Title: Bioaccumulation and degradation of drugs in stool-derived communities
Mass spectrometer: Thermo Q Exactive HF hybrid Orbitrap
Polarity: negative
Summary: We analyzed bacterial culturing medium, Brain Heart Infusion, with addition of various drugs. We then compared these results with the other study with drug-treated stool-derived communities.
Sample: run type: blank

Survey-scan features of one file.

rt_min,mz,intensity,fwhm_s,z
2.60,318.8741,3.0e4,5,-
2.60,85.9456,2.6e4,8,-
2.60,214.8590,2.5e4,4,-
2.60,185.9109,2.2e4,4,-
2.60,342.8549,2.0e4,3,-
2.61,160.9348,2.0e5,19,-
2.61,75.0078,2.0e5,18,-
2.61,260.9163,1.9e5,11,-
2.61,194.9238,1.5e5,12,-
2.61,91.0187,1.1e5,10,-
2.61,163.8967,9.3e4,6,-
2.61,115.8983,8.9e4,6,-
2.61,147.9262,8.6e4,10,-
2.61,217.8537,5.9e4,8,-
2.61,174.8634,5.5e4,4,-
2.61,171.9311,5.0e4,15,-
2.61,144.8925,4.6e4,6,-
2.61,137.8911,4.4e4,6,-
2.61,213.9106,4.1e4,15,-
2.61,408.8235,4.1e4,4,-
2.61,144.9425,3.5e4,4,-
2.61,176.8837,2.6e4,11,-
2.61,143.0706,2.3e4,5,-
2.61,182.8998,2.1e4,3,-
2.61,146.9225,1.5e5,4,-
2.61,135.8940,1.1e5,13,-
2.61,129.0185,9.8e4,4,-
2.61,174.8865,7.9e4,13,-
2.61,294.8308,7.3e4,4,-
2.61,159.9385,6.1e4,18,-
2.61,178.9027,4.6e4,13,-
2.61,272.9345,3.3e4,2,-
2.61,164.0346,2.5e4,3,-
2.62,201.9057,1.8e5,14,-
2.62,199.8506,9.9e4,13,-
2.62,229.9009,7.5e4,4,-
2.62,332.8463,3.6e4,6,-
2.62,138.8892,3.4e4,2,-
2.62,194.9108,2.7e4,2,-
2.62,406.8461,2.7e4,4,-
2.62,90.9994,2.5e4,4,-
2.62,169.0865,2.5e4,5,-
2.62,205.0089,2.4e4,5,-
2.63,388.8416,4.3e4,4,-
2.63,325.8622,3.5e4,4,-
2.63,92.9281,3.3e4,3,-
2.63,68.0132,3.0e4,7,-
2.63,209.9187,2.8e4,4,-
2.63,403.8785,2.8e4,6,-
2.63,87.9244,2.5e4,6,-
2.63,127.0392,2.4e4,11,-
2.63,102.9311,1.8e5,11,-
2.63,140.9852,7.1e4,3,-
2.63,257.8565,5.7e4,12,-
2.63,147.0656,4.5e4,17,-
2.63,338.8591,4.2e4,4,-
2.63,286.8412,4.2e4,5,-
2.63,257.8464,4.2e4,5,-
2.63,386.8414,4.2e4,4,-
2.63,385.8735,4.1e4,4,-
2.63,372.8080,3.4e4,12,-
2.63,472.8339,3.0e4,3,-
2.63,340.8359,2.9e4,2,-
2.63,419.8548,2.9e4,3,-
2.63,417.8549,2.8e4,3,-
2.63,190.8793,2.3e4,2,-
2.63,151.0393,2.1e4,3,-
2.64,170.9436,8.5e4,18,-
2.64,303.8961,3.5e4,12,-
2.64,152.9962,2.4e4,8,-
2.65,241.9135,2.4e4,4,-
2.65,321.0182,2.4e4,4,-
2.65,162.9305,5.3e4,10,-
2.65,240.8707,5.1e4,19,-
2.65,188.9975,3.8e4,5,-
2.65,171.0067,3.2e4,12,-
2.65,171.9463,3.1e4,9,-
2.65,103.9362,2.1e4,5,-
2.65,206.9054,2.0e4,7,-
2.66,164.9564,2.2e5,13,-
2.66,355.0338,1.0e5,2,-
2.66,105.0184,7.2e4,3,-
2.66,240.9851,6.2e4,3,-
2.66,221.9026,6.1e4,3,-
2.66,192.9992,5.1e4,3,-
2.66,192.9839,4.3e4,2,-
2.66,305.0230,4.2e4,16,-
2.66,189.9311,3.2e4,11,-
2.66,271.0213,3.2e4,11,-
2.66,138.9868,3.1e4,7,-
2.66,300.9317,2.5e4,10,-
2.66,156.9748,2.4e4,11,-
2.66,176.8947,2.4e4,2,-
2.66,293.0489,2.2e4,2,-
2.66,316.8900,2.0e4,2,-
2.66,304.9770,2.2e5,2,-
2.66,372.9644,1.7e5,3,-
2.66,188.9412,1.6e5,2,1
2.66,140.9853,1.5e5,6,-
2.66,421.0260,1.5e5,2,-
2.66,190.9837,1.4e5,2,-
2.66,287.0464,1.4e5,2,-
2.66,269.9697,1.4e5,2,-
2.66,147.0292,1.3e5,2,-
2.66,186.9334,1.0e5,2,-
2.66,286.9510,1.0e5,4,-
2.66,185.9469,8.4e4,2,-
2.66,142.9433,8.3e4,2,-
2.66,202.9971,8.2e4,3,-
2.66,226.9605,7.2e4,3,-
2.66,489.0135,6.9e4,2,-
2.66,149.0069,6.8e4,2,-
2.66,208.9343,6.1e4,4,-
2.66,135.0291,6.0e4,3,-
2.66,234.9939,5.8e4,2,-
2.66,423.0211,5.7e4,2,-
2.66,72.9922,5.7e4,7,-
2.66,185.0062,5.6e4,2,-
2.66,273.0171,5.4e4,3,-
2.66,146.9936,5.3e4,2,-
2.66,351.0378,5.1e4,2,-
2.66,322.9139,5.1e4,6,-
2.66,92.9948,5.0e4,6,-
2.66,209.0039,4.9e4,5,-
2.66,217.0125,4.9e4,2,-
2.66,345.9803,4.6e4,2,-
2.66,143.9513,4.6e4,2,-
2.66,239.8712,3.6e4,2,-
2.66,237.8709,3.5e4,11,-
2.66,208.9730,3.4e4,3,-
2.66,210.9686,3.3e4,21,-
2.66,264.9344,3.3e4,9,-
2.66,180.0661,3.2e4,30,-
2.66,235.9535,3.1e4,6,-
2.66,271.8967,3.0e4,2,-
2.66,146.9618,2.9e4,7,-
2.66,303.0274,2.8e4,5,-
2.66,299.0156,2.8e4,8,-
2.66,467.9442,2.8e4,2,-
2.66,301.0119,2.8e4,18,-
2.66,195.9133,2.6e4,4,-
2.66,194.8554,2.5e4,7,-
2.66,145.0862,2.3e4,9,-
2.66,319.0023,2.2e4,9,-
2.66,283.0213,2.1e4,7,-
2.66,178.0503,2.1e4,4,-
2.66,200.8508,2.0e4,4,-
2.67,119.9461,1.5e5,13,-
2.67,133.0134,9.6e4,2,-
2.67,440.9518,8.3e4,3,-
2.67,241.0105,8.2e4,3,-
2.67,157.9306,7.5e4,3,-
2.67,159.0461,5.8e4,2,-
2.67,238.9127,5.3e4,13,-
2.67,189.9397,4.1e4,2,-
2.67,203.9364,4.1e4,2,-
2.67,192.0226,3.9e4,3,-
2.67,235.9085,3.8e4,8,-
2.67,103.0028,3.7e4,5,-
2.67,424.9687,3.6e4,2,-
2.67,355.0204,3.6e4,5,-
2.67,161.9348,3.3e4,13,-
2.67,146.9687,3.3e4,8,-
2.67,323.0139,3.3e4,12,-
2.67,153.8679,3.2e4,8,-
2.67,234.1579,3.1e4,14,-
2.67,339.0082,3.1e4,4,-
2.67,234.8720,3.1e4,12,-
2.67,332.9221,3.0e4,5,-
2.67,253.9797,2.9e4,2,-
2.67,94.9242,2.8e4,3,-
2.67,557.0005,2.7e4,2,-
2.67,239.0146,2.5e4,5,-
2.67,400.8572,2.5e4,9,-
2.67,343.0096,2.4e4,2,-
2.67,243.1715,2.4e4,8,-
2.67,112.6481,2.4e4,4,-
2.67,383.0157,2.4e4,2,-
2.67,146.9976,2.3e4,9,-
2.67,86.9854,2.2e4,8,-
2.67,135.0098,2.0e4,11,-
2.68,306.9775,9.5e4,4,-
2.68,194.9996,4.4e4,2,-
2.68,197.9090,4.3e4,12,-
2.68,508.9391,3.2e4,3,-
2.68,255.0263,3.0e4,13,-
2.68,249.9422,2.7e4,4,-
2.68,150.0012,2.4e4,6,-
2.68,146.9868,2.3e4,3,-
2.68,179.9721,2.1e4,2,-
2.68,374.9647,5.1e4,4,-
2.68,238.8698,4.2e4,9,-
2.68,308.9728,4.1e4,3,-
2.68,136.8622,2.8e4,12,-
2.68,122.9747,2.7e4,10,-
2.68,393.8315,2.3e4,8,-
2.69,115.8974,7.8e4,11,-
2.69,254.8525,2.4e4,6,-
2.70,118.0402,2.6e4,4,-
2.70,188.9124,2.2e4,2,-
